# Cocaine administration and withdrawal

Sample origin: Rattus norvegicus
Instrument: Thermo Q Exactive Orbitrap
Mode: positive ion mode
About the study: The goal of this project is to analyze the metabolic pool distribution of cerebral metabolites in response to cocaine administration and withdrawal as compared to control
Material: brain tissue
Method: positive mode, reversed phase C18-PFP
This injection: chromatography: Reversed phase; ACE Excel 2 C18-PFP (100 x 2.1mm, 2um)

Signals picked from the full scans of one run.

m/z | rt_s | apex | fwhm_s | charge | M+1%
190.1 | 171 | 2.7e5 | 2 | 1 | 15
896.9 | 171 | 1.8e5 | 2 | - | -
510.0 | 171 | 1.0e6 | 3 | - | -
679.5 | 171 | 6.1e5 | 2 | - | -
808.4 | 171 | 2.1e5 | 2 | - | -
682.4 | 172 | 2.0e5 | 3 | - | -
852.7 | 172 | 2.0e5 | 2 | 1 | 13
377.3 | 172 | 5.1e6 | 2 | 1 | 18
752.6 | 172 | 4.1e5 | 2 | 1 | 15
846.8 | 172 | 1.6e5 | 2 | - | -
717.6 | 173 | 1.6e5 | 3 | - | -
546.8 | 173 | 1.7e5 | 2 | 1 | 20
789.3 | 174 | 7.1e5 | 3 | 1 | 49
592.0 | 174 | 1.9e5 | 3 | - | -
592.6 | 174 | 1.8e6 | 2 | - | -
506.5 | 174 | 7.2e5 | 3 | - | -
474.2 | 174 | 3.9e5 | 3 | 1 | 9
667.0 | 174 | 3.1e5 | 3 | 1 | 18
634.4 | 174 | 2.1e5 | 2 | - | -
793.2 | 175 | 6.7e5 | 2 | - | -
634.9 | 175 | 4.9e5 | 4 | 1 | 13
674.7 | 175 | 4.3e5 | 2 | - | -
500.6 | 175 | 1.9e5 | 2 | - | -
810.6 | 175 | 1.7e5 | 3 | - | -
667.7 | 175 | 1.6e5 | 3 | - | -
624.3 | 175 | 3.5e5 | 3 | 1 | 24
973.1 | 175 | 3.0e5 | 3 | - | -
669.7 | 175 | 1.6e5 | 2 | 1 | 37
811.1 | 175 | 1.6e5 | 4 | - | -
468.6 | 175 | 2.3e5 | 3 | - | -
655.0 | 176 | 1.5e6 | 3 | - | -
546.0 | 176 | 4.4e5 | 3 | - | -
654.4 | 176 | 1.6e5 | 2 | - | -
818.5 | 176 | 2.1e6 | 2 | 1 | 9
900.5 | 176 | 2.4e5 | 3 | 1 | 34
817.9 | 176 | 2.3e5 | 2 | - | -
375.2 | 176 | 1.9e5 | 2 | 1 | 40
972.6 | 176 | 1.7e5 | 3 | - | -
675.9 | 177 | 5.2e5 | 3 | - | -
540.7 | 177 | 1.9e5 | 2 | - | -
244.1 | 177 | 9.0e6 | 2 | 1 | 17
246.1 | 177 | 8.5e6 | 2 | 1 | 10
901.0 | 177 | 3.0e5 | 3 | - | -
488.6 | 177 | 2.4e5 | 2 | - | -
855.6 | 177 | 2.1e5 | 3 | 1 | 35
441.8 | 177 | 1.6e5 | 2 | 1 | 24
642.0 | 177 | 2.7e5 | 3 | 1 | 29
798.7 | 178 | 6.2e5 | 1 | - | -
877.0 | 178 | 6.1e5 | 2 | - | -
196.0 | 178 | 2.5e5 | 6 | - | -
882.8 | 178 | 1.6e5 | 3 | 1 | 17
877.6 | 178 | 2.8e6 | 3 | - | -
702.4 | 178 | 2.5e6 | 2 | - | -
585.5 | 178 | 9.1e5 | 2 | - | -
701.9 | 178 | 5.5e5 | 2 | - | -
432.3 | 178 | 4.2e5 | 2 | 1 | 22
752.6 | 178 | 1.8e5 | 2 | - | -
612.5 | 178 | 1.7e5 | 2 | - | -
734.7 | 179 | 2.3e5 | 3 | - | -
588.2 | 179 | 2.0e5 | 2 | 1 | 31
918.6 | 179 | 1.7e5 | 3 | 1 | 27
746.1 | 179 | 1.7e5 | 2 | - | -
917.8 | 179 | 1.6e5 | 3 | - | -
599.6 | 179 | 2.6e6 | 2 | - | -
479.8 | 179 | 6.4e5 | 2 | - | -
799.1 | 179 | 1.8e6 | 2 | - | -
724.1 | 180 | 2.8e5 | 2 | 1 | 24
638.8 | 181 | 1.9e5 | 2 | - | -
682.8 | 181 | 5.8e5 | 3 | 1 | 16
909.9 | 181 | 3.0e5 | 3 | 1 | 30
546.5 | 181 | 2.6e5 | 2 | - | -
708.6 | 181 | 2.4e5 | 3 | - | -
531.9 | 181 | 1.8e5 | 2 | - | -
709.2 | 181 | 2.8e5 | 2 | - | -
708.4 | 181 | 2.3e5 | 4 | - | -
971.3 | 181 | 1.8e5 | 3 | 1 | 78
596.1 | 182 | 1.6e6 | 2 | - | -
794.3 | 182 | 1.1e6 | 2 | - | -
786.6 | 182 | 3.1e5 | 2 | - | -
729.2 | 182 | 5.3e5 | 2 | - | -
477.0 | 182 | 2.8e5 | 3 | 1 | 10
583.5 | 182 | 2.5e5 | 2 | 1 | 11
971.6 | 182 | 2.4e5 | 2 | - | -
595.4 | 183 | 5.9e5 | 2 | - | -
679.3 | 183 | 3.9e5 | 4 | 1 | 20
590.2 | 183 | 2.6e5 | 3 | 1 | 33
905.2 | 183 | 1.8e5 | 4 | 1 | 38
543.6 | 183 | 1.7e5 | 4 | - | -
214.1 | 183 | 1.7e5 | 2 | 1 | 22
754.4 | 183 | 9.7e5 | 3 | - | -
558.2 | 183 | 3.4e5 | 3 | - | -
743.8 | 183 | 3.0e5 | 3 | 1 | 21
543.8 | 183 | 1.9e5 | 4 | - | -
603.8 | 184 | 6.2e5 | 2 | - | -
767.6 | 184 | 7.7e5 | 2 | 1 | 11
639.7 | 184 | 4.0e5 | 2 | - | -
679.0 | 184 | 2.2e5 | 2 | - | -
673.5 | 184 | 1.6e5 | 4 | - | -
771.0 | 185 | 1.1e6 | 3 | - | -
959.2 | 185 | 6.0e5 | 2 | 1 | 6
